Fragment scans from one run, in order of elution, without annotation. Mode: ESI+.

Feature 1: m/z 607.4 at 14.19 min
m/z (Th)	I
590.3	33
589.3	100
588.3	47
577.1	5
576.2	4
564.1	3
561.7	5
547.1	3
494.0	4
454.1	4
453.2	24
452.1	14
451.2	18
351.2	4
350.2	4
324.0	13
322.2	4

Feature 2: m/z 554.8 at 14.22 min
m/z (Th)	I
537.2	18
536.2	31
535.2	100
426.1	3
425.1	17
296.0	8

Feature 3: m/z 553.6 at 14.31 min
m/z (Th)	I
543.8	3
543.2	3
541.0	3
537.9	3
537.2	4
536.2	30
535.2	100
534.3	29
533.1	6
523.4	3
425.1	15
296.0	9

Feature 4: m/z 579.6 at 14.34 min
m/z (Th)	I
562.2	26
561.2	100
560.3	6
549.2	4
451.1	14
426.1	7
425.1	38
322.0	4

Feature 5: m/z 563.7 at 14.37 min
m/z (Th)	I
546.3	32
545.3	100
476.3	6
409.2	4
307.1	5
306.1	29
280.1	22

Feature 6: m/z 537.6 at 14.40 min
m/z (Th)	I
520.3	27
519.4	100
518.8	5
450.3	6
409.2	3
281.1	7
280.1	55
262.1	5

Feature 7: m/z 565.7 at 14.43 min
m/z (Th)	I
548.3	30
547.3	100
546.3	64
478.3	5
477.3	4
409.2	3
309.1	4
308.1	30
307.2	10
306.1	8
281.1	9
280.1	28

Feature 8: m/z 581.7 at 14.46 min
m/z (Th)	I
564.2	33
563.2	100
562.2	58
551.3	5
536.5	6
535.1	8
453.1	12
452.1	7
427.1	7
426.2	13
425.2	18
324.1	7
298.1	3
296.1	3

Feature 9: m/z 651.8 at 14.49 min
m/z (Th)	I
634.3	27
633.3	100
632.3	10
396.3	3
395.2	13
378.3	8
377.3	35
370.3	5
369.2	32
359.2	3
352.2	18
351.2	84
333.2	8

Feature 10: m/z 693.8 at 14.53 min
m/z (Th)	I
676.4	32
675.3	82
674.3	52
658.4	25
657.4	94
420.3	14
419.3	58
412.3	16
411.3	71
396.3	15
395.3	13
394.2	9
393.2	32
379.3	12
378.3	39
377.3	33
376.3	22
375.3	100

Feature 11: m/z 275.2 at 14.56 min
m/z (Th)	I
274.9	14
265.8	8
265.0	11
258.0	35
257.0	100
256.0	26
250.1	6
248.1	15
247.0	21
232.1	12
231.1	8
230.0	6
229.0	7
215.0	7
206.9	12
190.8	13
168.9	7
126.9	7

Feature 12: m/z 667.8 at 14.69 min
m/z (Th)	I
650.4	32
649.4	97
648.4	95
632.3	34
631.3	100
630.3	16
420.3	15
419.3	50
411.3	13
393.3	16
385.2	59
375.2	20
370.3	15
367.2	33
352.2	41
351.3	33
350.3	21
349.2	98

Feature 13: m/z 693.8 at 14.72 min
m/z (Th)	I
676.4	29
675.4	82
674.3	58
658.4	23
657.4	86
420.4	12
419.3	55
412.2	16
411.3	64
396.3	16
395.3	12
394.2	11
393.2	34
379.3	12
378.3	42
377.3	34
376.3	23
375.3	100

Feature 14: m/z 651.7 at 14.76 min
m/z (Th)	I
634.4	25
633.4	100
632.4	12
395.2	13
378.2	8
377.3	35
370.3	5
369.3	30
359.3	3
352.3	15
351.2	89
350.3	3
333.3	10

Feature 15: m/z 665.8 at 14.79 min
m/z (Th)	I
648.3	20
647.3	79
646.3	8
630.4	7
629.3	22
419.3	11
383.2	15
377.3	4
370.3	6
369.2	36
365.2	11
352.3	17
351.2	100
348.2	3
347.2	14
333.3	13
309.3	4
305.3	4

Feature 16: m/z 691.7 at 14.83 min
m/z (Th)	I
674.3	14
673.3	49
550.4	8
549.4	23
396.3	6
395.3	37
378.3	18
377.3	100
359.3	12
335.3	3
331.3	4

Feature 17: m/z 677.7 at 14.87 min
m/z (Th)	I
660.4	23
659.4	63
658.8	21
596.2	8
535.4	5
515.2	6
396.3	8
395.3	36
378.3	22
377.3	100
359.3	11

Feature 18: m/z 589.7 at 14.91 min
m/z (Th)	I
572.3	34
571.3	100
559.2	4
515.4	4
502.3	6
436.2	5
435.2	27
321.2	3
307.2	8
306.1	48
288.1	4
265.1	8
237.1	3

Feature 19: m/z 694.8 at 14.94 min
m/z (Th)	I
677.4	10
676.3	43
675.3	100
659.3	9
658.3	41
657.3	92
429.3	6
420.3	13
419.3	43
412.3	15
411.3	55
394.2	9
393.2	29
379.3	11
378.3	8
377.3	11
376.3	21
375.3	76

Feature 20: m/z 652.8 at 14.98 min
m/z (Th)	I
635.3	8
634.3	31
633.3	100
395.2	9
379.3	3
378.2	8
377.2	24
370.3	5
369.2	21
352.3	16
351.3	62
333.2	6

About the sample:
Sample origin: Serratia proteamaculans
Acquired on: LTQ FT
Preparation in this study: Microbial colonies sampled directly with a Prosolia flow-probe liquid microjunction surface sampling; MS1 acquisition on LTQ FT.
Study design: A survey of about 40 microbial strains from around the world, each sampled directly from the culture by real-time flow-probe mass spectrometry. The runs differ mainly by species and strain, with no treatment design.
Run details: material: microbial culture; method: flow-probe liquid microjunction sampling, LTQ FT, MS1
Data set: 40 Microbial Strains Worldwide Real-Time Metabolomics Using Flow-Probe Raw Thermo Files
